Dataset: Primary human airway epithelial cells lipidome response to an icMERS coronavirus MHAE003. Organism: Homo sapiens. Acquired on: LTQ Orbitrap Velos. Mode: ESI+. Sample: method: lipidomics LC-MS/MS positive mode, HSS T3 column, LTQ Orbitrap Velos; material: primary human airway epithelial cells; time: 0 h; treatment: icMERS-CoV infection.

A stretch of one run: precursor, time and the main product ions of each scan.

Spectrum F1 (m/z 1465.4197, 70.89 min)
549.0534(12.8)
837.9451(9.9)
851.9669(19.4)
878.8960(15.4)
911.8658(10.2)
1006.5763(10.1)
1008.7209(15.1)
1037.2784(15.1)
1148.0896(29.3)
1214.4843(11.3)
1223.2454(10.2)
1249.9005(9.0)
1257.3561(16.0)
1287.5924(11.6)
1303.4424(11.1)
1334.1246(100.0)
1337.4194(15.5)
1431.9082(64.9)
1441.9459(14.1)
1443.1700(11.5)
1447.5979(16.5)
1448.5830(19.1)

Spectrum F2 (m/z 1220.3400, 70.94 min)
296.3313(1.4)
297.3339(1.2)
591.6501(1.0)
592.6633(1.7)
593.6703(1.4)
608.6693(14.4)
609.6728(66.4)
610.6765(100.0)
611.6801(68.0)
612.6833(15.5)
1159.8911(1.1)

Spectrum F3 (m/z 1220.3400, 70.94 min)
592.9031(1.1)
608.9248(19.4)
609.9260(68.8)
610.9177(100.0)
611.9137(70.8)
612.9069(18.1)

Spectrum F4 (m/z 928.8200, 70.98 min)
576.8691(4.4)
601.7551(11.3)
602.7571(23.6)
603.7926(33.2)
604.8062(49.8)
605.8014(27.6)
606.7828(7.1)
607.8585(3.7)
627.8015(23.5)
628.7886(54.0)
629.8047(46.9)
630.8164(25.1)
631.7861(14.0)
655.7404(2.6)
656.8363(6.6)
657.8439(5.4)
893.2048(8.0)
894.1108(9.6)
910.3479(9.9)
911.1372(78.5)
912.0880(100.0)
912.9406(4.6)

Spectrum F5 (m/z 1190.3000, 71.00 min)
106.9049(4.0)
228.0835(3.6)
248.1322(3.0)
327.0439(4.3)
331.0782(4.2)
336.3539(3.9)
391.9326(3.8)
392.9489(3.2)
423.0129(3.7)
462.1699(3.6)
580.6379(50.7)
581.6405(95.7)
582.6448(50.4)
608.6701(54.6)
609.6727(100.0)
610.6757(59.7)
620.8934(2.9)
794.4018(4.7)
950.4755(3.3)
973.1628(3.8)

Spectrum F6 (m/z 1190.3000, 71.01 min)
563.8385(1.1)
580.8492(47.9)
581.8583(89.8)
582.8414(47.2)
583.8139(1.5)
608.8741(45.1)
609.8877(100.0)
610.8699(53.7)
611.6941(2.5)

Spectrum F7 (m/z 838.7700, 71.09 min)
525.6963(5.7)
536.6699(5.9)
537.6929(27.9)
538.7023(68.4)
539.6600(64.6)
549.6567(4.8)
550.7802(14.0)
551.7736(21.7)
552.6546(21.7)
553.6738(23.8)
563.6827(20.9)
564.6878(79.8)
565.7053(100.0)
566.6539(12.6)
567.6612(13.7)
577.6858(12.0)
578.6967(45.8)
579.7001(58.8)
592.7286(12.9)
593.7820(13.5)
821.1239(4.4)
821.9883(27.5)

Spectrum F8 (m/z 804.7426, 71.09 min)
436.4874(4.4)
520.8557(9.8)
521.7522(9.4)
535.7443(7.8)
538.7979(10.1)
547.7324(32.2)
563.8338(4.1)
566.7924(7.6)
602.9800(5.2)
605.8690(4.4)
609.9131(6.9)
610.9779(11.4)
649.2482(3.8)
663.9130(6.9)
701.1113(5.7)
744.4449(3.7)
745.1815(7.6)
746.8818(3.5)
769.3674(3.3)
770.2053(5.9)
787.0720(100.0)
788.0912(18.5)

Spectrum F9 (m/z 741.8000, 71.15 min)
95.0856(1.9)
122.9212(1.6)
132.1382(15.7)
133.1415(5.3)
155.9511(1.7)
191.8601(1.6)
337.4156(1.5)
412.6714(1.5)
424.9480(1.6)
608.6698(6.0)
609.6735(36.9)
610.6767(100.0)
636.9189(1.8)
680.6387(1.5)
690.3424(1.7)
705.1241(1.7)

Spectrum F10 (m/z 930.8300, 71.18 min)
577.7378(5.3)
597.8270(4.9)
603.7460(9.0)
604.7544(10.8)
605.7734(18.9)
606.7345(17.8)
607.8007(7.6)
623.7407(16.9)
625.7501(25.9)
628.7955(10.8)
629.7490(23.2)
630.7982(29.9)
631.8231(20.7)
632.7882(7.4)
647.7157(4.9)
649.7738(67.5)
651.7084(16.8)
677.8049(6.9)
896.1218(10.7)
912.1416(5.0)
913.1063(35.4)
914.0792(100.0)

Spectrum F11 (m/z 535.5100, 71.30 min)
135.1447(19.0)
237.2887(29.0)
281.3418(62.8)
516.9595(14.1)
517.7946(100.0)

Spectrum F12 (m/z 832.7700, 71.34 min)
184.2035(12.5)
267.2943(16.7)
355.2429(14.2)
486.3316(7.3)
533.7513(12.5)
535.6587(7.5)
547.7715(10.3)
549.7797(8.2)
561.7819(45.7)
566.9366(22.7)
574.7162(18.4)
575.8062(17.0)
587.7377(11.1)
589.7192(6.5)
594.9400(6.8)
647.9286(10.2)
774.9478(10.7)
787.1505(17.0)
814.1508(22.6)
815.1086(100.0)
815.9916(99.5)
817.1487(8.8)

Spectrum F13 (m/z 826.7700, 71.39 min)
523.6681(4.7)
524.6851(12.7)
525.6772(12.1)
551.7147(26.6)
552.7080(83.4)
553.6978(100.0)
554.5566(1.4)
579.8123(2.0)
580.7773(8.4)
581.7322(9.8)
809.1617(1.4)

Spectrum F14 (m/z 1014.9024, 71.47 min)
409.6745(16.5)
462.2927(13.0)
594.0500(11.9)
604.9163(12.5)
615.6895(18.4)
656.0470(26.9)
693.4315(13.7)
774.8672(18.1)
788.1093(13.8)
800.9377(12.7)
841.2213(16.4)
882.0756(12.9)
897.7695(14.3)
899.8134(19.4)
916.3306(17.0)
954.1776(14.5)
956.4291(24.5)
959.4504(11.7)
963.6545(15.2)
997.3300(100.0)
998.3401(61.8)
1000.0040(11.5)

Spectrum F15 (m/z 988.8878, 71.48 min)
311.2230(13.6)
487.3340(14.5)
577.7750(14.9)
604.8263(20.8)
605.7325(23.2)
606.8189(16.9)
607.7921(16.2)
630.7932(21.6)
646.8077(16.8)
689.0536(14.2)
704.0347(46.9)
705.0167(17.8)
706.0127(29.5)
929.0972(14.5)
930.2200(16.8)
932.2108(21.0)
946.4569(17.0)
953.2686(41.9)
954.0629(16.5)
970.3457(80.0)
971.3385(100.0)
972.2090(55.2)

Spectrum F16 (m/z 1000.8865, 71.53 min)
242.9282(30.5)
484.4656(43.2)
494.1842(31.8)
622.4136(29.7)
659.9164(37.7)
693.1839(39.1)
707.5585(55.9)
800.1239(27.9)
904.0896(35.5)
942.3070(41.8)
943.5510(29.0)
944.3259(34.2)
957.2947(71.1)
960.0145(32.6)
966.2828(59.4)
966.9196(32.6)
970.3848(30.1)
973.4595(48.0)
975.4526(45.5)
983.4296(50.0)
984.2952(100.0)
985.3855(58.3)

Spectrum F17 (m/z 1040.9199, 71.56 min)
361.7228(5.9)
425.7765(6.7)
436.9987(7.9)
463.7125(7.8)
464.8331(6.3)
537.4398(7.2)
724.7969(7.1)
766.5557(12.5)
776.9216(7.1)
785.3142(6.3)
803.3716(7.8)
812.0612(8.9)
821.4604(5.7)
854.0276(10.0)
929.2466(5.6)
933.3245(6.1)
980.5222(7.0)
995.4652(8.3)
1005.1461(8.6)
1006.1812(13.4)
1023.0187(100.0)
1023.9641(27.0)

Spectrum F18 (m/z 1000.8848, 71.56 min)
310.2938(40.9)
426.0546(31.0)
544.5607(37.0)
577.7877(81.0)
603.7452(100.0)
684.3657(35.0)
744.8959(73.1)
757.5138(57.8)
762.2150(54.3)
828.2389(33.9)
845.8386(27.9)
849.9009(33.4)
892.1613(26.8)
913.3799(32.7)
926.0955(29.0)
941.2313(50.3)
966.2849(72.8)
969.4957(29.5)
982.4265(46.4)
983.3390(66.0)
984.2074(91.0)
985.9033(45.1)

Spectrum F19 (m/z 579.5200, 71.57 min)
135.1664(83.1)
136.1755(41.4)
504.7368(100.0)
522.7281(25.9)

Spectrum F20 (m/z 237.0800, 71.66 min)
116.9680(42.5)
134.9785(5.3)
152.9892(1.8)
195.0360(100.0)
237.0830(12.3)

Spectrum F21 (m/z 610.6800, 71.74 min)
591.9495(100.0)
592.9635(14.9)

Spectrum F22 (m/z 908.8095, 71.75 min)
577.8238(3.6)
597.7997(5.6)
599.7267(22.7)
600.7657(11.8)
601.7661(7.8)
602.7723(4.1)
603.7742(6.8)
604.7876(4.5)
606.7667(2.5)
623.7947(43.7)
624.7603(20.8)
625.7836(100.0)
626.7938(41.4)
627.7974(31.7)
628.7905(12.8)
629.8734(3.5)
651.7917(37.0)
652.7957(18.5)
653.7885(6.7)
654.8125(3.7)
891.1909(2.9)
892.1400(6.1)

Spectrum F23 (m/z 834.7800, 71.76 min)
123.9844(29.1)
179.8816(31.7)
184.0735(100.0)
260.7733(29.2)
384.7848(36.7)
566.6222(66.1)
746.0703(36.7)
754.0417(31.3)

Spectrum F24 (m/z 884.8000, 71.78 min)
94.0336(6.2)
184.0731(100.0)
264.2678(27.1)
266.0247(8.2)
332.8619(5.1)
363.8244(6.2)
406.0497(7.5)
587.5436(5.9)
590.7128(7.7)
709.2377(7.2)
712.4471(6.9)
782.1700(7.2)
830.9305(8.0)

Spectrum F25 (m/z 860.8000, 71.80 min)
101.9285(14.5)
103.8554(16.4)
105.8715(14.3)
151.1806(16.8)
157.9235(17.1)
166.9026(15.9)
184.0725(100.0)
206.8774(15.6)
210.9457(16.2)
211.1772(15.7)
259.8326(14.1)
271.1258(18.9)
313.8596(16.3)
348.6803(17.1)
356.0577(15.4)
437.8758(15.0)
500.9550(16.9)
540.9747(15.1)
607.2825(14.2)
615.3374(15.2)
684.3283(21.2)
769.3287(17.7)

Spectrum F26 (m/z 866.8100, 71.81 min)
551.7051(9.8)
552.6818(16.1)
553.6798(21.0)
563.7490(11.6)
564.7075(40.1)
565.7101(67.5)
566.6909(92.0)
567.7056(100.0)
577.6738(23.4)
578.7120(72.0)
579.7404(87.5)
580.7421(17.3)
581.7321(15.4)
591.7243(23.9)
592.7224(85.4)
593.7206(95.3)
594.7407(7.3)
595.7511(5.6)
606.7310(21.2)
607.7237(24.1)
849.0660(7.2)
850.0392(29.7)

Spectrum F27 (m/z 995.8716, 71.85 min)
603.7183(7.6)
604.9689(7.8)
643.7132(7.2)
661.3551(7.3)
696.7229(5.9)
739.9384(5.9)
781.9144(5.8)
855.1628(7.2)
884.0166(8.9)
892.1053(6.5)
910.6234(7.4)
925.5059(6.4)
935.3929(6.1)
936.0587(16.9)
937.1472(12.4)
938.2754(18.6)
952.2787(8.1)
960.3073(12.2)
961.2437(6.1)
977.3545(25.3)
978.2882(100.0)
979.2843(40.3)

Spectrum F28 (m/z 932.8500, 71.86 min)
579.7336(13.2)
580.7904(10.2)
599.7848(20.5)
606.7712(12.3)
607.7906(15.2)
608.8357(16.2)
625.7689(14.0)
627.7510(34.4)
629.7716(18.0)
630.7470(23.4)
631.7603(34.7)
632.7562(28.5)
633.7758(22.4)
634.8018(8.8)
649.7107(43.7)
651.7506(64.5)
653.7173(8.5)
658.8363(8.7)
677.7584(23.5)
898.0515(17.0)
915.1243(28.9)
916.0597(100.0)

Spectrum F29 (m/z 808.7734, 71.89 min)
367.7390(4.2)
451.4325(3.2)
465.7152(3.1)
470.8954(2.9)
523.6783(3.3)
529.8737(5.9)
535.7802(19.2)
537.7881(3.5)
549.5884(3.1)
550.7690(3.9)
563.8638(7.2)
622.7570(5.4)
635.8180(3.4)
656.8193(4.7)
732.9316(4.7)
750.0409(14.9)
753.2587(3.5)
773.0632(11.3)
774.1754(11.3)
790.0365(5.6)
791.1594(100.0)
792.0743(46.4)

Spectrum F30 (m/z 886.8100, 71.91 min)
527.7522(5.2)
528.7753(5.6)
552.6807(5.8)
555.7728(5.7)
565.7378(5.0)
579.7161(16.7)
580.8229(11.5)
601.7650(61.5)
602.7438(95.8)
603.7244(94.3)
604.8126(28.1)
605.8163(9.6)
628.8162(7.3)
629.8170(31.3)
630.8051(31.1)
840.1750(4.9)
841.2198(14.3)
851.1661(6.4)
852.0892(5.3)
868.2145(43.0)
869.1597(100.0)
870.0721(54.9)

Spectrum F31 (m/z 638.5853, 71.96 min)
285.8946(3.7)
296.3310(10.6)
297.3345(10.6)
311.2922(6.3)
311.3503(5.4)
324.3618(62.4)
325.3655(88.9)
326.3690(10.5)
328.3578(11.1)
329.3612(8.7)
339.3830(3.6)
352.3930(65.3)
353.3970(75.0)
354.4003(8.9)
356.3895(6.2)
357.3909(13.6)
366.8756(3.7)
380.4247(4.3)
381.4272(10.5)
578.6199(3.9)
619.6944(100.0)
620.6981(27.0)

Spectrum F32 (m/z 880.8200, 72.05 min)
524.7440(1.3)
551.6777(3.3)
552.7353(16.0)
553.7446(13.8)
577.7606(27.9)
578.7565(82.6)
579.7667(100.0)
580.7777(72.9)
581.7770(74.8)
605.7703(22.7)
606.7882(72.4)
607.7977(81.5)
608.6896(3.0)
609.7823(1.4)
635.7951(2.1)
862.1150(4.2)
863.2240(5.4)
864.0588(22.4)
865.0881(1.3)

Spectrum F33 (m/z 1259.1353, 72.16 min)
608.8394(26.1)
622.8937(100.0)
637.1009(29.6)
637.9353(69.2)
646.7476(64.5)
654.6906(37.3)
670.7623(75.5)
671.8555(27.8)
698.0665(36.3)
698.8340(39.3)
705.5714(33.9)
796.6927(32.8)
964.4069(26.1)
1021.0393(32.8)
1091.2267(32.7)
1140.4662(33.1)
1166.2092(27.7)
1183.6298(30.7)
1199.4586(37.6)
1241.6699(88.3)
1242.5425(56.8)
1250.5480(44.5)

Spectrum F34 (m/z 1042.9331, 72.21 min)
445.2466(9.1)
465.7008(9.9)
690.3162(8.1)
759.0204(12.1)
773.1725(10.2)
831.8353(8.3)
841.1166(9.0)
863.3787(10.5)
927.3745(8.4)
955.4768(9.6)
963.6853(13.1)
980.3225(10.6)
982.7563(12.1)
983.3888(10.1)
984.5989(35.4)
985.4780(15.2)
987.5504(12.5)
998.4327(10.3)
1007.8679(8.7)
1024.3712(49.4)
1025.3092(100.0)
1026.2224(46.3)

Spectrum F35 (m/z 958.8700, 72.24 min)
576.7533(3.8)
602.7747(10.7)
603.7833(18.3)
604.7905(31.4)
605.7816(17.6)
629.8065(16.4)
630.8153(35.5)
631.8370(32.9)
632.8344(32.1)
633.8431(19.7)
656.9114(5.3)
657.8741(35.3)
658.8487(98.6)
659.8531(68.1)
660.8351(13.6)
661.8572(8.5)
686.9363(6.5)
687.8486(4.3)
923.1471(7.1)
924.2505(12.0)
941.1429(84.1)
942.1669(100.0)

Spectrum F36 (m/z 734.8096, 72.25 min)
155.1897(1.4)
167.1454(1.3)
184.2218(4.9)
225.1848(1.1)
253.2905(1.1)
675.0669(1.3)
716.0038(4.6)
717.1956(26.7)
718.0188(100.0)

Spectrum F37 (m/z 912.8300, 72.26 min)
589.7606(9.9)
600.6710(4.3)
601.7545(7.7)
602.7513(5.8)
604.7765(4.7)
605.7284(5.1)
606.8198(4.5)
607.8115(6.5)
613.8466(6.6)
625.7432(10.9)
626.7515(35.2)
627.7491(74.4)
628.7228(88.8)
629.7450(100.0)
630.6602(11.8)
654.0276(5.6)
654.7849(14.6)
655.7632(22.2)
854.0139(5.4)
894.1890(20.2)
895.2063(36.3)
896.0671(68.2)

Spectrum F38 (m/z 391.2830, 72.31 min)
149.1091(87.1)
167.0327(16.1)
196.9813(1.4)
261.2221(16.1)
279.2404(100.0)
306.2989(1.3)
373.4520(6.4)

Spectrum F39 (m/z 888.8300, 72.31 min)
529.7383(10.4)
530.7200(6.0)
547.6538(5.1)
564.7889(5.3)
565.7838(4.0)
577.6237(3.7)
578.7176(7.3)
580.7673(4.1)
589.7463(4.9)
603.7398(77.6)
604.7332(100.0)
605.7279(58.7)
606.7344(66.4)
607.8098(4.3)
631.7736(16.6)
632.7723(20.0)
634.9049(3.3)
832.2008(6.1)
854.1658(3.8)
870.1368(19.6)
871.1228(47.4)
872.0804(42.4)

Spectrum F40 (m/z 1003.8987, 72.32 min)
549.6647(3.8)
608.9490(3.7)
665.8198(4.7)
789.2870(4.4)
822.3224(4.1)
839.9663(4.6)
861.9669(5.3)
874.2183(4.5)
892.3406(6.3)
916.0056(3.7)
941.0762(4.0)
946.1028(5.5)
948.2037(100.0)
950.4354(13.6)
955.9156(4.5)
968.2023(5.6)
969.1555(3.7)
975.2808(4.4)
976.3989(4.9)
985.5876(14.3)
986.3359(28.7)
987.2944(15.8)

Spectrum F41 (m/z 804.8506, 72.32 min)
119.0735(12.0)
142.1222(34.9)
184.0735(100.0)
184.1241(11.1)
225.9224(11.4)
352.4087(16.0)
394.1417(15.5)
604.6578(13.9)
631.1660(14.8)
733.9814(11.9)
786.8445(50.1)

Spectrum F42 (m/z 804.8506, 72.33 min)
480.7907(4.0)
520.8176(5.3)
538.8101(3.9)
567.0818(3.4)
661.6388(3.8)
663.7106(6.9)
691.9789(7.7)
703.0111(4.2)
731.0353(7.0)
744.9188(11.8)
745.8662(6.0)
746.8567(10.4)
751.9901(9.4)
758.9017(4.0)
759.9668(3.8)
761.8416(4.0)
763.0149(3.8)
769.2213(3.8)
770.1503(27.2)
786.1229(6.4)
787.0026(100.0)
788.0011(90.8)

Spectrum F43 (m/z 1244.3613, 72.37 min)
296.3308(9.0)
300.3270(1.3)
324.3620(10.1)
352.3933(18.7)
356.3877(1.5)
590.6593(6.7)
608.6693(97.4)
618.6895(7.3)
636.7009(100.0)

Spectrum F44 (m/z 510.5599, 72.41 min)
122.0847(1.6)
171.9574(1.6)
197.0385(1.3)
207.8417(1.4)
248.1294(1.7)
339.3850(2.5)
356.3882(53.4)
357.3915(100.0)
363.2632(1.4)
453.4464(1.4)
488.9325(1.5)

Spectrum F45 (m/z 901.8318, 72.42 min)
95.0861(4.9)
97.1015(3.5)
109.1008(3.7)
109.8867(2.1)
111.1173(2.9)
123.1169(3.0)
181.0210(2.1)
184.0732(100.0)
185.0773(8.7)
187.9091(2.0)
188.8490(2.3)
265.2567(2.5)
367.7340(2.6)
433.9693(2.3)
492.7295(2.2)
548.3167(2.3)
609.5850(2.2)
618.6118(2.5)
710.9605(2.7)
749.3702(2.7)

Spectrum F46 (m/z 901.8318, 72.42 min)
577.7306(8.7)
578.8783(14.7)
591.4630(7.4)
601.7670(11.1)
602.8867(19.7)
603.9539(23.5)
604.8371(18.0)
605.8470(9.9)
617.8412(17.2)
619.8414(21.8)
631.8594(7.5)
645.8951(17.9)
673.8774(7.3)
716.8793(7.8)
825.9218(8.0)
842.1016(18.5)
845.0155(9.1)
866.3163(7.7)
874.1918(7.7)
883.2777(59.8)
884.2771(100.0)
885.1267(52.4)

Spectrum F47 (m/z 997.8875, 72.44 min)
545.7303(4.5)
604.8545(4.3)
631.9641(6.3)
676.9911(5.6)
687.0628(5.2)
698.0518(4.9)
715.4677(6.1)
742.0771(4.3)
745.9821(28.3)
746.9480(9.1)
855.2180(4.6)
898.2371(4.7)
924.4604(6.4)
938.2574(13.8)
940.3152(6.6)
952.3945(6.4)
962.3514(10.5)
966.2677(10.8)
970.4871(4.2)
979.4388(15.9)
980.3369(100.0)
981.2903(22.6)

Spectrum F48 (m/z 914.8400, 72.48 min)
555.7511(6.3)
562.8789(5.0)
579.7869(4.9)
580.7642(8.7)
590.8007(4.4)
601.7974(4.6)
603.8448(13.7)
605.8588(4.7)
608.8999(5.2)
615.7952(4.3)
617.8477(6.8)
629.0876(4.3)
629.7479(44.0)
630.7537(100.0)
631.7457(50.5)
632.8024(5.1)
657.9082(16.7)
658.8945(10.3)
879.1975(6.0)
896.1486(43.2)
897.1943(71.1)
898.1326(68.9)

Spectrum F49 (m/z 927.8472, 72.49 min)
575.8923(4.6)
589.8392(6.6)
603.8250(10.6)
604.9135(10.2)
617.7983(6.8)
628.8335(6.4)
631.8560(8.6)
643.9554(9.0)
645.9337(24.0)
671.8977(9.5)
673.8708(8.8)
854.2272(4.8)
868.3131(7.1)
871.1145(6.1)
872.0763(6.4)
882.2404(17.6)
892.1323(11.7)
895.3047(5.7)
896.2042(8.3)
909.3055(23.8)
910.2039(100.0)
911.1686(31.7)

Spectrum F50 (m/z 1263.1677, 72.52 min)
281.1443(25.9)
420.4659(31.2)
469.1392(25.3)
625.7374(32.8)
702.9443(49.8)
718.7167(29.4)
859.9669(24.3)
873.3156(27.3)
932.5677(35.7)
1035.9215(47.0)
1104.0873(27.9)
1133.6168(40.1)
1150.5493(27.8)
1151.7706(62.7)
1219.7192(47.8)
1222.6626(24.4)
1231.7421(52.9)
1233.4298(32.6)
1245.7896(100.0)
1249.4912(24.3)
1256.6788(41.0)
1261.1674(23.8)

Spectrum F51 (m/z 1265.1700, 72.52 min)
376.0021(30.8)
377.2102(30.7)
525.1079(29.5)
532.0170(31.6)
615.6509(33.5)
672.6481(38.9)
678.7931(70.2)
680.8084(59.2)
872.2292(38.0)
968.5374(31.9)
982.8905(33.0)
1011.7111(45.5)
1025.1479(34.2)
1054.7843(34.4)
1173.7141(43.1)
1205.4287(31.2)
1211.5768(57.8)
1225.2640(30.3)
1234.8527(33.2)
1247.6844(100.0)
1248.6642(37.8)
1256.1174(40.1)

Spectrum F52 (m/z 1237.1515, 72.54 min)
244.8609(27.6)
392.3862(40.8)
573.9618(46.5)
652.7062(45.7)
654.6254(34.6)
668.0999(37.9)
676.8236(25.3)
678.8707(36.9)
873.9271(32.2)
954.3248(29.2)
967.3901(24.6)
989.4501(32.4)
1020.6161(33.3)
1099.1754(45.6)
1124.9141(31.1)
1150.5155(35.4)
1177.9584(59.0)
1183.9713(38.5)
1207.4578(45.0)
1218.7361(53.0)
1219.6903(100.0)
1220.5389(82.4)

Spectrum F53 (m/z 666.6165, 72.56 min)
353.7151(20.0)
370.3610(10.7)
438.7277(8.3)
490.9067(7.7)
588.7076(8.2)
603.8112(8.6)
610.8552(7.6)
630.5665(8.6)
647.8984(100.0)
648.9803(84.9)
649.8995(39.5)

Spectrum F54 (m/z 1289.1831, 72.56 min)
629.6537(27.9)
680.8202(15.5)
702.7460(15.7)
713.0589(17.5)
951.3979(25.1)
953.3203(20.2)
1050.5304(14.4)
1075.1864(18.1)
1099.4247(17.6)
1100.5183(14.9)
1108.7062(26.3)
1121.5128(20.6)
1153.3408(15.6)
1158.2662(14.8)
1195.6707(20.8)
1229.1979(21.2)
1247.0884(14.4)
1258.1796(15.5)
1266.1547(16.6)
1271.2256(100.0)
1271.8357(26.7)
1287.1029(23.8)

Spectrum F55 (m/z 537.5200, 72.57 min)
127.1221(11.1)
296.7400(3.0)
298.3222(4.4)
299.1443(2.4)
338.7057(2.3)
383.7934(4.9)
406.7731(19.5)
412.3066(2.9)
475.7522(2.7)
504.4090(25.0)
518.9636(5.2)
520.2463(100.0)
521.2025(2.4)

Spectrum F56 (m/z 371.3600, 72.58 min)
150.1206(29.5)
162.1904(59.5)
163.2059(34.2)
164.1799(20.6)
204.2518(45.8)
216.2711(49.3)
230.2550(40.4)
233.2751(20.7)
243.3055(20.5)
244.3054(100.0)
247.2949(17.1)
329.0213(40.0)

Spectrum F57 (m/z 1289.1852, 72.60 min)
298.3022(14.2)
398.3414(7.9)
494.6865(11.4)
629.7434(11.9)
638.7563(10.2)
661.1839(11.3)
677.7039(8.5)
680.9903(9.2)
704.0358(11.0)
738.1294(14.0)
792.4205(8.8)
1014.9932(11.4)
1118.9609(100.0)
1137.1711(28.1)
1173.6006(8.0)
1198.9059(10.5)
1230.1736(8.6)
1247.1587(16.5)
1257.6978(7.8)
1273.7552(11.6)
1281.6517(8.4)
1286.1389(8.0)

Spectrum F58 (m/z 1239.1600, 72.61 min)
240.3015(15.2)
348.4305(12.0)
482.7480(11.8)
574.8583(12.6)
650.8673(26.9)
652.8379(100.0)
708.9788(17.1)
830.2319(12.9)
893.6022(11.9)
957.4222(14.0)
1010.9679(13.0)
1017.1178(11.4)
1090.3311(21.6)
1126.9656(29.8)
1146.4937(21.4)
1156.2167(11.8)
1160.8137(19.4)
1196.5392(23.9)
1213.8203(17.5)
1221.6869(31.2)
1222.8232(11.5)
1227.4049(16.2)

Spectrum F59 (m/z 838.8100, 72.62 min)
449.7175(8.4)
517.5788(8.0)
537.7621(82.0)
538.7662(17.5)
539.7162(19.4)
542.7967(12.2)
551.6429(15.6)
563.8430(13.3)
564.8545(50.7)
565.7983(100.0)
569.8083(11.0)
579.8354(23.9)
593.8876(25.6)
607.7412(9.4)
708.0488(12.2)
761.8341(33.6)
773.8689(13.9)
779.9011(19.4)
791.7675(59.8)
820.1572(16.2)
821.2377(70.0)
822.1986(48.3)

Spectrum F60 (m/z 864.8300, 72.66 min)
537.7153(28.2)
538.8116(8.2)
563.7598(60.6)
564.7137(44.9)
565.8255(73.9)
577.8003(11.9)
578.7384(6.9)
579.7789(9.0)
589.7865(7.0)
590.8422(33.3)
591.8875(35.4)
592.7592(7.5)
593.9315(6.4)
595.9107(6.6)
599.8123(5.8)
605.8228(7.3)
619.9767(5.2)
746.9774(5.2)
800.1412(8.8)
830.3124(14.0)
846.6276(35.2)
848.0483(100.0)
